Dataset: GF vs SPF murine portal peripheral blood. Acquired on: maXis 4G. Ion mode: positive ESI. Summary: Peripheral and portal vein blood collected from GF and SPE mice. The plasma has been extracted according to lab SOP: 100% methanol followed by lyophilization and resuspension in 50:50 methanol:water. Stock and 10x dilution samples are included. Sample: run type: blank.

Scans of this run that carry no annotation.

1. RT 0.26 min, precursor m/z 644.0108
644.0089:100 622.0223:7 596.1197:6 548.4830:6 504.9828:5 495.5973:8 472.8791:5 468.8791:5 410.7700:5 398.9264:5
306.8007:5 298.7454:6 136.9905:5 133.0033:8

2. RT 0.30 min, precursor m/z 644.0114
644.0161:100 554.1380:10 532.3852:8 528.3594:11 506.1311:9 481.8975:10 453.3786:7 406.7735:8 401.8553:7 334.7760:8
316.8751:10 268.7836:7 253.0069:9 240.9125:8

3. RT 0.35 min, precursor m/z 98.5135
96.0108:95 95.0119:7 87.0058:100 78.0006:16

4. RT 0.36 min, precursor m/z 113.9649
113.9650:100 108.9588:9 103.9464:5 101.0073:4 100.9436:5 100.0163:7 92.0028:6 91.0567:6 91.0032:9 90.9485:30
87.0047:10 85.0673:6 75.0305:5

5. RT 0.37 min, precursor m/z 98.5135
96.0101:66 88.0247:7 87.0050:100 86.0083:6 78.0004:19

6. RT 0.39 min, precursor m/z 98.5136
97.0111:5 96.0102:55 88.0072:7 87.0058:100 84.9625:4 78.0000:11

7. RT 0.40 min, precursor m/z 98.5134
97.0123:6 96.0104:66 90.9512:7 88.0250:17 87.0057:100 86.0089:6 79.0202:5 77.9991:14

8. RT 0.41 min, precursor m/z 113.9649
113.9649:100 111.9683:3 109.0316:2 108.9583:5 101.1252:4 100.9418:3 100.0375:4 99.9964:3 91.0014:3 90.9493:37
89.9416:4 88.9497:2 83.0604:5 79.0038:3

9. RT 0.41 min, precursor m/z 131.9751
131.9767:25 121.9668:24 121.0341:17 118.0531:11 113.9660:100 112.9945:13 112.0176:11 108.9599:14 103.9542:18 93.0205:18
85.0905:12 84.9649:14 78.9983:11 77.0040:11

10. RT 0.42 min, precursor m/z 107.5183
97.0089:20 96.0263:14 93.0217:58 91.9795:11 90.9479:10 90.9072:11 88.9328:100 88.0040:11 87.0047:12 86.0076:9
84.0168:13 81.0724:10 78.9966:11 78.0021:22

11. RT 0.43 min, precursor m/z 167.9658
151.9551:11 151.0140:11 149.9540:14 143.9975:27 136.9337:8 125.9911:27 123.9727:14 123.0802:8 121.0653:9 112.0289:8
110.0120:8 105.9648:59 102.9709:9 84.9610:100

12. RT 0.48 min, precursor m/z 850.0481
808.9869:23 807.9954:100 747.9830:11 655.9864:9 641.3860:10 555.2761:10 554.9036:11 475.4389:13 469.5045:10 411.4055:9
405.8962:10 339.9416:10 268.9223:12 227.9253:13

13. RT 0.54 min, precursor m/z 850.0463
808.9987:27 808.0038:100 694.0337:12 677.9594:10 675.9824:34 643.9515:15 622.0398:10 619.9310:10 615.7145:13 579.3395:11
557.1635:11 385.4613:17 228.9233:13 153.0199:11

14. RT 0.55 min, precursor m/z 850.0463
809.0026:16 808.0032:100 786.8885:17 684.2130:13 675.9725:18 561.3459:16 555.7905:15 552.0018:13 383.4335:13 274.9326:13
248.9158:13 248.8541:15 227.9285:24 212.9229:13

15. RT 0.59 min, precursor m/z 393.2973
393.2969:100 367.1888:16 353.8546:12 347.1833:16 342.8735:13 329.1796:14 325.1443:19 313.8848:11 267.9798:14 251.8229:10
218.0036:14 208.8841:12 190.0127:12 187.0284:13

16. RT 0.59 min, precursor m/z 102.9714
97.0293:40 91.0269:9 89.0275:5 88.0547:4 88.0247:100 79.0197:62

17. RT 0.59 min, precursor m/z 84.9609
84.9605:100 84.0453:14

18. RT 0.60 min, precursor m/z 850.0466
807.9982:100 681.8190:14 677.9871:14 620.6859:16 565.8558:20 543.9508:14 541.9627:15 460.9948:16 391.9390:13 279.8724:16
230.8903:16 227.9273:17 212.9169:23 167.1060:14

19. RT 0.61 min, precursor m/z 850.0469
809.0129:15 808.0010:100 786.7462:11 702.9068:10 693.9882:18 683.2637:15 655.9847:15 623.0449:11 583.9713:12 494.1685:10
450.8585:11 245.9368:11 229.9237:13 186.9003:11

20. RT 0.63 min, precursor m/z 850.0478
808.9985:19 807.9996:100 692.2894:16 675.7640:15 654.2931:14 591.3181:19 583.9806:12 483.0015:12 436.9408:12 423.7774:20
344.8535:19 325.9706:14 297.9371:12 238.9642:13

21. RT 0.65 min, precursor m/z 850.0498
808.0074:100 693.9997:12 677.9519:12 652.9836:12 652.1559:15 644.0327:15 632.6529:12 591.8845:11 555.8036:11 529.6964:14
514.6804:11 247.9328:15 167.0066:11 146.9056:17

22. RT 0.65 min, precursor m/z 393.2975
393.2973:100 388.8675:14 370.8409:12 365.1995:25 352.9216:12 351.0917:11 329.1814:18 313.8725:13 294.9063:10 288.9321:11
266.9527:11 167.0335:10 156.0932:12 116.9703:11

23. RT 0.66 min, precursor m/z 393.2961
393.2977:100 370.2066:21 347.1916:41 336.1174:15 311.1619:22 309.1491:18 309.0889:15 276.9066:15 266.9195:17 218.9651:18
213.0953:17 179.1171:15 158.9777:15 98.9791:19

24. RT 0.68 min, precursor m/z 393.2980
393.2974:100 355.8581:8 347.2114:9 334.8410:10 330.1979:9 329.1852:17 325.9585:11 323.7394:12 307.1351:14 278.7781:11
252.0503:9 149.0210:8 148.9919:8 113.1341:8

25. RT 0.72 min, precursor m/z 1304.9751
1304.9630:54 1172.6219:15 937.8484:14 711.9581:19 703.9617:23 701.9601:100 686.9492:12 683.9442:25 622.0126:14 619.9570:12
583.0074:11 562.0078:12 391.9068:12 265.9834:12

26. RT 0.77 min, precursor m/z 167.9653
167.9692:43 149.9547:100 148.9775:24 143.9944:24 140.9534:16 133.0346:16 125.9872:23 119.9457:17 109.0657:33 108.9260:22
107.9628:30 105.9640:85 102.9716:21 84.9608:88

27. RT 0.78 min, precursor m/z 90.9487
90.9491:52 88.0253:100 79.0178:13

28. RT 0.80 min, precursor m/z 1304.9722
1304.9594:100 1139.0328:25 1079.7756:18 714.0288:19 703.9650:51 702.9488:24 701.9539:99 683.9547:48 681.9691:30 665.9462:19
663.9592:25 582.0228:30 455.9756:21 384.0313:18

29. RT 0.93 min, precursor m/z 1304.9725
1304.9603:80 1101.4784:18 988.6211:23 803.3000:20 703.9559:45 702.9921:27 701.9655:100 683.9455:25 665.9662:15 663.9482:22
602.0200:17 599.9380:20 582.0162:23 561.0042:20

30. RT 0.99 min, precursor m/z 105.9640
105.9663:9 97.0113:13 93.0195:12 88.9330:100 87.0437:6 86.9619:5 86.9365:7 86.0186:12 84.0140:12

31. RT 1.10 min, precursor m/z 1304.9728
1304.9872:36 1228.1047:12 1047.1124:16 964.8265:14 711.9738:18 704.9479:11 703.9783:33 701.9592:100 681.9573:16 602.0286:20
588.8698:14 587.9299:11 239.9119:11 182.9470:11

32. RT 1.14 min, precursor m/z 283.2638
283.2613:51 253.8820:37 239.0250:100 226.8964:29 192.9811:47 183.8551:19 178.9644:21 164.9890:49 135.1184:19 128.9610:19
112.0292:20 109.0994:26 84.9626:20 83.0873:25

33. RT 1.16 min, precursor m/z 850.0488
850.0543:14 808.9960:20 808.0002:100 789.3428:8 706.8095:12 675.9749:8 636.0185:11 556.0532:9 319.7859:8 247.9340:9
243.9550:9 202.8987:8 166.9548:8 153.9912:12

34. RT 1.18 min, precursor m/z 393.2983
393.2980:100 364.3468:18 348.8326:17 344.4152:19 332.8482:16 315.0429:18 306.8585:21 280.1068:16 245.8775:16 243.9184:16
207.0365:16 186.9446:18 164.8737:16 134.9143:16

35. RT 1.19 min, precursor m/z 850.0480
850.0456:35 808.9966:41 807.9973:100 803.9875:12 742.6533:11 639.2921:12 635.2301:11 583.4023:11 517.8352:12 471.9707:12
237.9426:12 230.8859:11 182.9557:11 174.9969:13

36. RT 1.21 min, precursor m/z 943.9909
943.9862:100 867.5048:18 860.8416:16 809.7809:21 772.6102:17 765.3417:18 762.6771:26 698.8784:17 630.1849:18 601.1609:19
541.8246:19 504.3286:17 477.1023:23 236.9322:17

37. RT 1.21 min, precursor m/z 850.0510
811.0319:11 808.9940:23 807.9949:100 803.9708:11 665.4082:16 655.9592:11 319.9399:16 317.9401:10 282.9029:10 247.9166:10
246.9244:20 245.0680:10 225.9331:11 221.0410:10

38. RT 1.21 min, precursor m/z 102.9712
102.9715:10 97.0273:10 95.8886:5 88.0280:7 86.0327:9 85.9314:7 84.9612:100

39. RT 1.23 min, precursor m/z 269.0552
258.9148:15 252.9740:14 243.0341:15 239.9494:15 229.9954:14 227.8589:16 212.0104:16 210.9683:20 199.0145:16 195.0146:18
177.0099:100 162.9231:18 131.0035:29 95.0845:16

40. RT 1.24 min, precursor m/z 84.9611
85.0309:10 84.9613:100

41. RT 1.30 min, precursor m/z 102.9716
97.0291:7 88.0274:10 84.9616:100 84.9259:4 84.0155:8

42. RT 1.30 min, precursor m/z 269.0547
251.9708:21 243.8654:17 239.9787:17 227.9772:19 223.0479:25 216.9797:21 195.0171:100 192.1048:21 191.1096:18 182.9520:16
177.0128:26 149.0152:26 136.9024:17 84.9628:17

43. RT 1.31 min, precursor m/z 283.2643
283.2671:23 264.8815:19 247.2413:17 239.0226:43 206.9984:22 202.8731:18 192.9768:23 188.9252:20 180.8897:22 164.9872:100
161.8727:17 146.9762:46 145.9525:17 97.1018:18

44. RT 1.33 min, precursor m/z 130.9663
113.9641:7 112.9906:5 102.9724:10 84.9607:100

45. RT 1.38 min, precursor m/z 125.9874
116.9987:5 106.9461:9 102.9721:10 99.0022:6 98.9421:7 88.9343:9 84.9609:100

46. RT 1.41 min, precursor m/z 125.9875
125.9893:7 121.0341:9 114.0235:8 108.9902:9 108.9158:21 107.9511:10 106.9410:14 102.9734:8 99.0059:16 90.9033:8
89.9398:11 88.9332:12 84.9606:100 80.9956:14

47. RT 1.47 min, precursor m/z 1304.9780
1304.9706:41 1130.8754:14 754.9307:19 711.9388:27 703.9982:18 703.9487:59 702.9522:27 702.0100:19 701.9569:100 683.9412:29
582.0180:48 540.0072:16 493.8929:15 433.9869:14

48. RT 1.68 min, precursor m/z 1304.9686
1304.9740:100 857.8281:10 755.8672:11 711.9976:11 703.9579:34 702.9566:18 701.9676:50 683.9542:26 582.0169:25 562.0085:14
471.9092:11 455.9785:14 328.8554:10 270.2020:11

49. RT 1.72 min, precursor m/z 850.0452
850.0527:38 807.9977:100 767.8414:13 650.6625:15 626.5285:13 554.8030:14 550.8558:16 477.8004:16 337.9598:14 327.8398:14
233.0764:16 233.0325:13 182.9480:14 95.0128:17

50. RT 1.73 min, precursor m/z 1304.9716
1304.9730:56 837.0154:16 711.9430:20 704.9673:17 703.9906:15 702.9691:33 701.9645:100 683.9309:34 681.9545:31 667.9822:22
623.0491:15 602.0271:16 582.0098:49 577.9139:17

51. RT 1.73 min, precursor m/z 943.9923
944.0015:100 777.2843:19 774.3682:21 748.0865:19 727.7977:20 723.2614:20 679.1932:18 630.2859:25 622.0123:21 565.3414:21
548.7605:29 520.5255:23 464.8178:24 296.9232:28

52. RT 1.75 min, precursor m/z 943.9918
943.9785:100 911.5350:14 899.9377:13 805.8657:11 764.9093:12 738.6464:13 732.5206:12 622.0126:15 602.2094:13 596.8860:11
589.8138:15 485.3248:14 318.9973:11 182.9970:13

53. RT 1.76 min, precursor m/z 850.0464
850.0550:18 808.9962:42 807.9957:100 768.6503:18 736.7272:23 691.1793:15 678.0536:16 675.9662:16 673.6176:21 374.8383:16
264.9370:16 240.9247:16 236.9559:17 216.9510:21

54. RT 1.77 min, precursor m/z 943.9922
943.9928:100 883.9128:15 864.1514:15 824.7457:14 823.0989:15 818.6815:15 812.5638:16 780.3924:14 778.0301:16 764.5255:21
667.5535:29 648.5979:17 296.8593:14 278.8020:15

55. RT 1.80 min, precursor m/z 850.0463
809.0083:10 808.0003:100 675.9446:10 663.9480:9 594.4639:11 553.7422:9 487.3601:12 433.2475:9 431.9518:9 411.9418:10
299.9323:17 232.9294:9 175.9912:12 149.9455:11

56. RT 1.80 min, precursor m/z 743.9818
743.9786:31 703.9560:21 702.9642:15 701.9684:100 701.6614:17 683.9713:33 657.1987:16 627.1015:14 622.0424:17 604.2057:15
602.0157:15 535.8964:15 519.2330:15 482.8393:17

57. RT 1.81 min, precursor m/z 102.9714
102.9703:23 100.0146:11 88.0252:14 86.0775:5 84.9618:100

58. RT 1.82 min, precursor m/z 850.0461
850.0463:24 809.0054:21 808.0060:100 769.9967:10 700.7655:10 678.8133:10 654.8256:10 622.7072:13 622.0354:12 414.7076:10
244.8732:10 226.9113:9 189.8438:17 83.0197:13

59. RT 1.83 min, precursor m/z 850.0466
808.9854:17 808.0581:14 807.9969:100 705.6876:11 670.6248:11 586.7443:10 548.6985:10 541.5992:11 533.5778:18 487.7520:11
448.0127:11 384.9764:13 359.9402:13 299.9226:11

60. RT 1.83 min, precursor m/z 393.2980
393.2976:100 383.0101:15 367.9276:17 363.9366:14 345.9102:14 345.1800:17 344.8328:15 335.7657:13 326.9813:13 292.2409:14
285.8444:15 281.1779:22 262.0331:19 164.9622:13
